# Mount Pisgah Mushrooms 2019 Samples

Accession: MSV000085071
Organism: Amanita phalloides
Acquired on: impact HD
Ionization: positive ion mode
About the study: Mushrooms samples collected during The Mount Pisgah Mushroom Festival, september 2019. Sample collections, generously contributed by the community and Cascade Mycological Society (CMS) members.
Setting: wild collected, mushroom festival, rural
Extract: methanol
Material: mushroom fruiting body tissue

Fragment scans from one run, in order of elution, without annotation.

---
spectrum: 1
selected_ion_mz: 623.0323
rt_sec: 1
mzs: [289.9295,331.9451,351.9507,353.9431,393.9628,413.9710,415.9656,455.9837,457.9788,475.9913,477.9854,540.0042,541.0046,558.0142,623.0322]
intensities: [444,672,396,439,1418,1117,1032,1415,413,1602,2693,7857,788,2410,9999]

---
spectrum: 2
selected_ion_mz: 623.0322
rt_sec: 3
mzs: [289.9326,290.9124,331.9449,351.9498,353.9461,393.9630,413.9686,415.9662,455.9818,457.9769,475.9890,477.9856,540.0038,541.0062,558.0157,623.0329]
intensities: [429,387,969,655,404,1536,936,1079,1515,404,1908,2588,8629,922,2491,9999]

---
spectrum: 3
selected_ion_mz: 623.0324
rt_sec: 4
mzs: [331.9420,351.9503,393.9644,413.9700,415.9670,455.9833,457.9791,475.9886,477.9839,540.0038,541.0068,558.0171,623.0314]
intensities: [753,470,1428,796,945,1578,471,1533,2902,8252,836,2562,9999]

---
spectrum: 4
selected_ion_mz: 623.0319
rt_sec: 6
mzs: [331.9442,351.9516,393.9621,413.9700,415.9642,455.9820,475.9902,477.9857,540.0039,541.0078,558.0137,623.0316]
intensities: [748,521,1502,1214,998,1436,1545,2941,8165,832,2286,9999]

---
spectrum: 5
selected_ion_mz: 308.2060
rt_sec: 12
mzs: [70.0325,72.0472,84.0490,98.0666,99.0611,112.0840,113.0863,114.0644,129.1118,142.0623,144.0783,146.1418,154.0627,155.0941,156.0793,158.0586,160.0724,176.0710,185.1080,198.0930,201.1038,202.0874,203.1198,204.1047,205.1098,216.1049,217.1090,219.1169,220.1003,221.1312,234.1172,239.1439,272.1823,290.1930,291.1791,308.2066]
intensities: [352,1498,3181,1312,416,8651,879,1081,4172,373,504,975,539,562,724,1412,816,2719,1460,3383,304,1089,749,1522,338,9999,938,451,462,1482,3335,702,1014,597,364,3606]

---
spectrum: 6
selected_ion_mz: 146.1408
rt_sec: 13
mzs: [57.0237,70.0318,72.0478,81.0039,82.0323,84.0491,84.9319,85.0528,86.0300,94.0355,96.0144,96.0499,96.9985,98.0308,98.0670,99.0686,102.0600,110.0435,110.0676,112.0128,112.0483,112.0838,114.0660,126.0647,130.0607,138.0657]
intensities: [233,715,2727,330,285,9999,207,338,218,295,237,300,229,402,1271,233,222,438,357,263,413,2063,317,244,336,214]

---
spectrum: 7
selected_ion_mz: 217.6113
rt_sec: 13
mzs: [70.0309,72.0464,84.0492,85.0533,86.0282,95.0329,97.0447,98.0407,99.0623,110.0438,112.0577,112.0840,113.0433,114.0258,114.0749,116.0538,127.0735,128.0566,129.0785,130.0272,130.0606,131.0636,139.0701,144.0770,147.0886,158.0660,168.0835,173.0826,175.0988,176.0653,182.0820,198.0884,199.0637,199.1096,204.1060,216.1007]
intensities: [4123,1272,9999,1006,1151,692,1079,660,958,2021,901,1183,1522,1505,4436,1739,1482,789,1377,1063,3510,741,1643,1634,870,2254,781,6274,652,893,862,1055,1352,853,813,2004]

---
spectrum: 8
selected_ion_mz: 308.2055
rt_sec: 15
mzs: [72.0479,84.0487,98.0663,100.0463,101.0501,104.0212,104.0778,110.0431,112.0219,112.0826,112.8663,115.0585,118.0577,124.0490,128.0425,129.1119,130.0592,146.0649,154.0347,170.0580,176.0699,178.0419,197.1066,198.0954,201.1403,203.9272,204.0828,215.1204,216.1226,217.1203,225.1067,229.1357,274.1976,275.2017,308.2088]
intensities: [252,1078,455,5820,288,217,281,278,576,302,354,222,660,314,432,340,248,285,229,774,335,217,592,417,245,262,408,9999,1033,250,208,505,8290,720,241]

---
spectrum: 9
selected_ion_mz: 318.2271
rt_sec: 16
mzs: [84.0496,86.0645,95.0293,98.0670,102.0633,110.0670,114.1001,115.1037,122.0697,124.0865,130.0602,130.0967,134.0702,141.1146,150.0667,152.0835,153.0864,158.0948,162.0895,168.0793,170.0954,190.0775,195.1296,196.0774,197.0815,197.1451,199.1246,213.1415,214.0897,214.1447,223.1284,238.1004,241.1381,242.1406,259.1490,318.2268]
intensities: [1534,301,421,389,314,332,6674,521,439,477,287,2101,341,277,806,7280,496,832,389,1077,995,749,1954,6967,804,314,293,2325,2400,309,288,266,9999,940,1059,2491]

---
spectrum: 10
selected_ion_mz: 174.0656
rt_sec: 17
mzs: [68.0147,70.0317,71.0270,72.0471,86.0288,96.0142,111.0277,114.0272,115.0311,116.0423,130.0717,174.0684]
intensities: [712,1941,271,286,1435,1887,329,9999,481,239,333,267]

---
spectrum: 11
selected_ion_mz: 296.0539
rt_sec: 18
mzs: [70.0311,71.0398,86.0656,87.0021,88.0074,104.0785,105.0814,112.8679,114.8660,117.9779,119.9767,120.0545,127.0146,128.0805,132.0755,134.0354,138.0275,152.0478,161.0465,161.9724,162.9762,163.9716,166.0536,178.0765,203.9279,212.1102,213.1133,230.1216,236.1329,236.9765,238.1082,248.1339,258.1190,259.1269,276.1302,296.0539]
intensities: [365,693,2815,421,326,9999,446,3081,3086,2622,321,538,377,367,622,568,377,1593,749,7206,747,992,854,925,408,1017,324,3337,1642,2717,436,398,1494,352,928,571]

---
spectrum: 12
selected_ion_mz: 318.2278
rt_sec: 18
mzs: [84.0497,95.0302,102.0626,110.0683,114.1006,115.1035,122.0707,124.0854,130.0616,130.0969,131.1012,134.0716,141.1146,144.0769,150.0683,152.0838,153.0866,158.0954,162.0895,168.0808,170.0954,190.0788,195.1299,196.0777,197.0817,197.1473,198.0926,203.9277,213.1419,214.0903,215.0935,223.1275,241.1390,242.1424,259.1500,318.2270]
intensities: [2079,283,343,467,7587,511,229,696,270,2661,260,215,241,294,811,8017,729,725,401,904,664,348,2311,8549,1173,445,373,234,1976,1976,228,249,9999,1125,1193,2549]

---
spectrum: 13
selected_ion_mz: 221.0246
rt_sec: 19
mzs: [74.0270,84.0490,86.0277,86.0647,87.0126,91.0237,96.0157,99.0543,102.0267,104.0778,105.0808,118.0406,120.0530,121.0485,126.0267,128.0452,130.0405,130.0579,132.0196,132.0781,133.0612,138.0294,139.0348,144.0406,148.0627,158.0348,158.0603,161.0593,164.0487,165.0810,175.0753,176.1013,184.0767,188.0692,203.0974,206.0814]
intensities: [814,798,1643,1698,1643,765,1835,806,1244,9999,694,773,4018,1069,1172,821,3652,1562,2558,814,1108,2973,869,1905,3723,2361,765,997,2607,765,814,1794,686,1092,1028,1356]

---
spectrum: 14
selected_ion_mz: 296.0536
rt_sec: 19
mzs: [84.0495,86.0650,86.9999,98.0671,104.0784,108.0277,110.0436,116.0424,117.9781,120.0541,127.0138,128.0555,128.0822,132.0769,134.0345,140.0482,143.0330,144.0763,152.0479,154.0368,161.0459,161.9730,162.0540,166.0504,168.0800,170.0689,172.0851,178.0759,212.1109,230.1223,231.1250,236.1322,236.9755,238.1021,258.1180,276.1319]
intensities: [914,2915,891,1008,7153,1446,1701,1577,1388,2268,729,1316,1210,1374,1822,680,1001,760,3064,1086,2715,3896,904,1556,817,765,1272,2695,3498,9999,1706,2627,1451,855,3842,2512]

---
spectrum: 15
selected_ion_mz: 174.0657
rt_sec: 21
mzs: [68.0154,70.0314,86.0288,96.0145,114.0273,115.0306]
intensities: [372,1048,792,2173,9999,383]

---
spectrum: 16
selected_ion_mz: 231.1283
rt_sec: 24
mzs: [70.0316,84.9966,86.0289,86.0655,88.0081,95.0303,98.0311,109.0485,112.0482,113.0325,113.0501,114.0281,115.0587,116.0432,122.0571,124.0495,128.0556,130.0609,137.0822,138.0890,140.0456,142.0618,143.0645,151.0992,152.1058,165.0435,165.1165,171.0916,172.0761,173.0518,173.0777,181.1126,193.1140,211.1255,229.1378,231.1287]
intensities: [2282,630,807,1323,829,509,393,393,9999,702,436,764,591,406,1391,401,1043,1733,1863,745,1156,5825,373,3808,713,442,904,548,9447,435,662,1354,1274,1149,6244,770]

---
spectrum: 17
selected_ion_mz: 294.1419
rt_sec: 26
mzs: [84.0126,84.0490,84.9976,86.0653,87.0004,88.0080,96.9987,98.0667,102.9923,112.0117,120.0539,127.0123,128.0809,130.0238,132.0764,134.0347,138.0299,143.0332,144.0774,148.0187,152.0473,156.0441,161.0457,164.0847,166.0641,168.0800,170.0968,210.0944,212.1101,230.1217,231.1248,248.1333,258.1188,259.1220,276.1299,277.1368]
intensities: [801,1881,387,1294,734,937,546,532,552,944,2224,712,1041,505,671,1256,436,1014,463,387,2098,519,2023,510,533,492,489,700,3545,9999,1158,430,4257,544,2203,397]

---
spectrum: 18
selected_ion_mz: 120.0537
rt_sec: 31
mzs: [65.0050,77.0063,78.0101,80.0170,91.0235,92.0283,93.0377,95.0197,96.0234,102.0176,103.0250,104.0290,105.0156,106.0198,107.0478,108.0424,117.0260,118.0367,120.0534]
intensities: [517,6894,1130,302,5165,644,585,2685,255,1098,9999,1481,4875,267,267,314,274,1266,2467]

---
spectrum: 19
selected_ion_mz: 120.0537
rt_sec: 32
mzs: [77.0058,78.0095,91.0240,92.0278,93.0383,95.0197,96.0240,102.0173,103.0256,104.0285,105.0157,106.0179,117.0314,118.0385,120.0532]
intensities: [4577,1056,5400,212,408,2590,215,899,9999,1728,3808,494,660,782,3003]

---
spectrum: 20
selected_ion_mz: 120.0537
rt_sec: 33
mzs: [77.0064,78.0098,79.0216,80.0174,91.0232,92.0272,93.0377,95.0192,102.0175,103.0248,104.0308,105.0159,105.0397,118.0372,120.0541]
intensities: [7641,783,532,746,5820,687,619,1948,1835,9999,1411,4912,573,2595,2143]

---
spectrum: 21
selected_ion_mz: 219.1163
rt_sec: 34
mzs: [60.0109,69.9954,70.0321,72.0103,84.0496,85.0338,86.0653,87.0686,90.0244,91.0248,95.0195,96.0503,97.9937,98.0298,107.0302,110.0420,113.0320,116.0056,120.0537,124.0495,128.0807,130.0384,132.0180,132.0766,134.0324,142.0613,158.0382,160.0741,172.0761,173.0870,173.1075,175.0645,184.0777,186.0700,201.0837,202.0883]
intensities: [662,293,391,216,245,366,9999,358,584,269,657,309,1416,221,317,774,302,246,709,2401,477,733,514,3244,232,770,256,224,581,292,1712,326,435,410,285,463]

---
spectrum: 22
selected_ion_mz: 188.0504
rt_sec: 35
mzs: [86.0652,91.0235,115.0264,116.0314,117.0310,118.0380,119.0408,127.0274,142.0412,143.0484,144.0559,146.0361,147.0412,155.0373,170.0382]
intensities: [658,1682,3115,571,1355,9999,568,202,2376,5820,2614,2968,284,510,848]

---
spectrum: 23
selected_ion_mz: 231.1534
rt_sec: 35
mzs: [69.0364,70.0314,72.0475,73.0508,74.0271,84.0126,84.0494,84.9969,86.0652,87.0686,91.0241,104.0785,107.0319,109.0467,110.0378,112.0481,116.0432,117.0457,119.0234,132.0765,140.0461,141.0298,144.0776,158.0360,159.0702,169.0558,170.0037,171.0709,172.0760,173.0502,185.0870,186.0711,186.0934,187.0677,215.0631,215.1002]
intensities: [457,3103,7485,397,3381,433,917,9999,9315,467,612,502,635,383,475,2074,4882,396,545,1748,1855,857,429,559,459,388,659,1048,1511,4738,878,736,1351,399,822,1199]

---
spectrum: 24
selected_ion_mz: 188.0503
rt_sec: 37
mzs: [86.0651,91.0240,115.0266,116.0325,117.0312,118.0379,119.0415,128.0250,132.0762,142.0406,143.0486,144.0561,146.0360,147.0404,155.0374,170.0385,188.0504]
intensities: [857,1886,3127,622,1705,9999,613,278,221,2395,6576,2568,3139,346,480,904,200]

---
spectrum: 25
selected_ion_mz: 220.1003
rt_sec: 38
mzs: [67.0194,69.9948,72.0107,85.0337,86.0656,90.0238,91.0245,95.0191,96.0509,97.9939,103.0260,103.0468,108.0406,110.0427,112.0474,113.0317,116.0062,118.0370,120.0539,124.0493,125.0510,130.0374,132.0206,142.0609,158.0542,158.0724,160.0731,166.0654,172.0772,175.0653,184.0759,185.0614,186.0702,201.0816,202.0878,220.1018]
intensities: [608,1208,745,875,1416,4797,769,2195,1618,5400,857,420,758,750,669,1435,573,884,3359,9999,696,709,753,3679,547,469,505,393,763,504,2712,706,572,798,3191,978]

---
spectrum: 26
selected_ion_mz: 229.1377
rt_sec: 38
mzs: [69.0363,70.0316,72.0476,74.0257,84.0125,84.0497,84.9971,86.0315,86.0652,104.0783,110.0431,111.0629,112.0480,116.0429,117.0481,118.0368,120.0533,122.0563,127.0072,129.0772,132.0769,142.0616,144.0778,151.0973,156.0543,157.0518,158.0367,158.0624,165.1172,170.0054,172.0764,173.0537,184.0604,185.0861,186.0901,229.1387]
intensities: [572,5209,5952,519,626,1010,9999,308,9481,361,816,250,712,7909,599,411,325,286,583,578,516,594,1113,282,353,275,295,269,298,1380,372,1131,256,934,461,634]

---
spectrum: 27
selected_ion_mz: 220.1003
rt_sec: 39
mzs: [67.0199,69.9952,72.0103,72.9949,81.0389,83.0160,85.0335,86.0652,90.0244,91.0258,95.0185,96.0507,97.9940,103.0254,103.0465,108.0386,110.0437,112.0479,113.0331,116.0068,118.0381,120.0544,124.0490,125.0535,130.0391,142.0616,148.0648,156.0800,160.0740,166.0634,172.0780,184.0769,185.0639,186.0683,201.0847,202.0883]
intensities: [727,1998,771,322,316,390,740,425,3886,855,2191,1308,4472,854,438,507,579,455,999,592,416,2851,9999,552,375,2517,381,414,582,496,489,2558,503,529,465,2174]

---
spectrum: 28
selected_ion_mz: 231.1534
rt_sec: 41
mzs: [69.0362,70.0316,72.0474,73.0498,74.0272,84.0504,84.9970,86.0006,86.0651,87.0684,91.0235,110.0420,112.0513,116.0434,117.0464,119.0217,121.0491,127.0067,132.0769,142.0621,144.0774,158.0381,159.0620,171.0695,172.0764,173.0505,173.0844,174.0581,185.0864,186.0708,186.0946,187.1022,215.0642,215.1004,229.1387]
intensities: [587,2423,4890,335,915,793,9999,533,9159,547,277,333,225,5673,334,435,240,234,588,329,923,206,204,644,717,4296,213,380,601,244,1193,256,569,832,372]

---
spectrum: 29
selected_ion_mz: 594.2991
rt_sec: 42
mzs: [86.0286,86.0652,129.0388,141.0521,169.0492,199.1249,200.0832,200.1288,223.0654,227.1221,228.1252,240.0925,242.1334,243.1246,297.1177,298.1204,298.1638,299.1666,340.1630,341.1674,355.1874,368.1590,369.1613,370.1642,398.2333,426.2298,469.2724,481.2478,482.2529,495.2616,523.2601,566.3027,567.3057,576.2875,577.2910,594.2982]
intensities: [352,702,209,2196,239,6186,409,693,315,2754,437,761,241,189,2486,395,1144,249,997,232,726,8754,1766,227,696,675,370,789,211,380,348,1975,637,841,319,9999]

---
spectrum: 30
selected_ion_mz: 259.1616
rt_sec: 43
mzs: [70.0315,72.0476,84.0130,84.0494,85.0334,86.0652,95.0301,97.0460,98.0306,104.0778,112.0585,114.0745,115.0587,116.0429,124.9732,128.0555,130.0679,132.0764,141.0421,154.0990,156.1151,158.0696,159.0717,171.0704,172.0853,173.0879,175.0975,185.0870,199.1045,199.1247,200.1092,201.1127,204.0579,227.1005,242.1336,259.1613]
intensities: [2986,752,1827,599,660,1802,492,687,843,609,4082,923,1698,5312,813,743,2688,861,561,2185,1196,9999,813,1715,5078,674,7328,2494,630,1819,7582,597,800,654,2500,4863]

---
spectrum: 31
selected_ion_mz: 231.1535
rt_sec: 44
mzs: [69.0357,70.0317,72.0474,84.0500,84.9976,86.0651,87.0689,91.0234,110.0421,116.0432,117.0479,119.0216,132.0769,133.0259,134.0347,171.0707,172.0766,173.0497,174.0536,185.0882,186.0715,186.0943,215.0634,215.1005,229.1374]
intensities: [959,2364,4270,359,1318,9999,531,268,229,4624,227,572,235,220,207,590,324,5351,305,583,270,716,690,637,232]

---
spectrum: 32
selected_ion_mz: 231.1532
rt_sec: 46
mzs: [69.0359,70.0314,71.0337,72.0472,73.0511,84.0503,84.9976,86.0651,87.0677,91.0242,110.0413,116.0431,117.0470,119.0221,129.0750,132.0766,133.0285,134.0352,146.0361,159.0635,171.0697,172.0768,173.0493,174.0536,185.0869,186.0702,186.0950,187.0678,187.1023,215.0639,215.0993,229.1365]
intensities: [610,4226,228,5146,217,413,323,8842,558,356,311,6650,418,1116,248,378,377,393,269,212,1056,496,9999,777,729,236,1507,424,451,1028,931,317]

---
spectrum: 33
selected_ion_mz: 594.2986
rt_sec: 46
mzs: [86.0292,86.0648,141.0526,169.0509,199.1250,200.0840,200.1281,223.0651,227.1224,228.1251,240.0930,242.1333,282.1066,297.1184,298.1226,298.1637,299.1671,327.1932,340.1631,355.1888,368.1589,369.1616,370.1637,398.2333,399.2365,426.2288,469.2714,481.2472,482.2496,495.2639,523.2617,566.3036,567.3060,576.2878,577.2880,594.2984]
intensities: [337,549,1897,223,5620,327,726,379,2695,324,897,185,214,2170,321,1163,191,194,1009,688,8295,1586,227,632,188,644,359,710,192,303,320,1844,647,802,283,9999]

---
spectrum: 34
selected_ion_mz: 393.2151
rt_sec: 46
mzs: [86.0649,96.0145,116.0431,125.9981,127.0100,128.0813,150.0675,164.0847,165.0877,168.0798,170.0962,180.0819,182.0967,185.0776,194.0981,196.0774,196.1137,198.0932,210.0941,212.1101,213.1142,216.1051,230.1219,231.1259,231.1520,248.1338,263.1608,307.1532,309.1691,310.1724,311.1481,339.1809,355.1765,357.1924,358.1949,375.2047]
intensities: [806,349,653,391,417,483,1406,3296,365,489,357,367,627,1454,837,699,1240,976,498,2719,464,1815,9999,1294,640,449,736,1720,6767,1211,651,1097,1385,2065,397,617]

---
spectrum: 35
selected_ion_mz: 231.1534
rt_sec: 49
mzs: [69.0358,70.0316,71.0344,72.0476,73.0503,84.0491,86.0650,87.0687,91.0231,95.0295,107.0319,108.0409,110.0421,116.0432,117.0463,119.0229,121.0502,127.0083,128.0363,132.0773,137.0442,143.0619,144.0547,158.0595,168.0585,171.0702,172.0773,173.0495,173.0811,174.0530,185.0867,186.0939,187.1023,215.0651,215.1006,229.1369]
intensities: [419,3745,257,9999,402,535,9066,530,702,241,320,402,350,9926,524,320,465,294,253,658,253,237,350,245,302,2364,998,3183,249,279,2580,2566,720,544,2373,271]

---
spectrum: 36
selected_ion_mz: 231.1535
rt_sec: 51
mzs: [69.0365,70.0311,72.0474,73.0502,86.0652,87.0675,91.0239,107.0322,110.0427,116.0432,117.0469,121.0482,127.0090,132.0757,144.0546,156.0573,158.0590,159.0614,168.0590,169.0557,171.0702,172.0762,173.0492,185.0869,186.0700,186.0949,187.1030,211.0721,215.0995,229.1400]
intensities: [388,2890,9999,242,9589,327,393,474,417,9096,539,414,279,1121,284,245,203,205,201,328,2956,788,762,2459,391,503,253,245,1207,215]

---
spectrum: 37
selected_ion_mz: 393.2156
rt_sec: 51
mzs: [86.0650,96.0141,116.0431,128.0813,150.0679,164.0849,168.0805,180.0814,182.0970,185.0781,194.0982,196.0777,196.1140,198.0932,210.0941,212.1102,213.1145,216.1056,229.1375,230.1221,231.1256,231.1514,242.0862,248.1332,263.1609,307.1535,308.1572,309.1692,310.1725,311.1823,339.1812,355.1769,356.1788,357.1924,373.1880,375.2036]
intensities: [681,313,701,483,1659,2978,459,446,760,1053,898,459,799,1157,501,2578,382,2436,374,9999,1267,554,401,506,723,2571,460,6049,1075,313,933,1846,358,1743,391,368]

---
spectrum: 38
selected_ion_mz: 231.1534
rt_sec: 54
mzs: [69.0370,70.0313,72.0475,86.0650,87.0686,110.0439,112.0480,116.0431,117.0455,127.0096,132.0752,142.0619,156.0577,158.0367,158.0637,159.0592,171.0706,183.0723,185.0868,186.0720,211.0685,212.0990,229.0832,229.1392]
intensities: [453,3498,5366,9281,576,517,209,9999,799,321,417,206,241,236,258,337,251,354,523,325,214,237,258,247]

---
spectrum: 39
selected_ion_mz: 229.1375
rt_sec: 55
mzs: [70.0316,72.0474,84.0500,86.0652,87.0692,110.0419,116.0431,117.0461,132.0766,156.0556,185.0857,211.0686]
intensities: [2929,3161,226,5346,266,365,9999,458,293,300,358,215]

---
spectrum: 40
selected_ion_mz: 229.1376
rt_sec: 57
mzs: [69.0363,70.0316,71.0344,72.0474,84.0495,86.0652,110.0429,116.0432,117.0454,132.0774,158.0613,211.0682,229.1375]
intensities: [258,3205,247,3169,213,5341,349,9999,399,274,246,217,364]
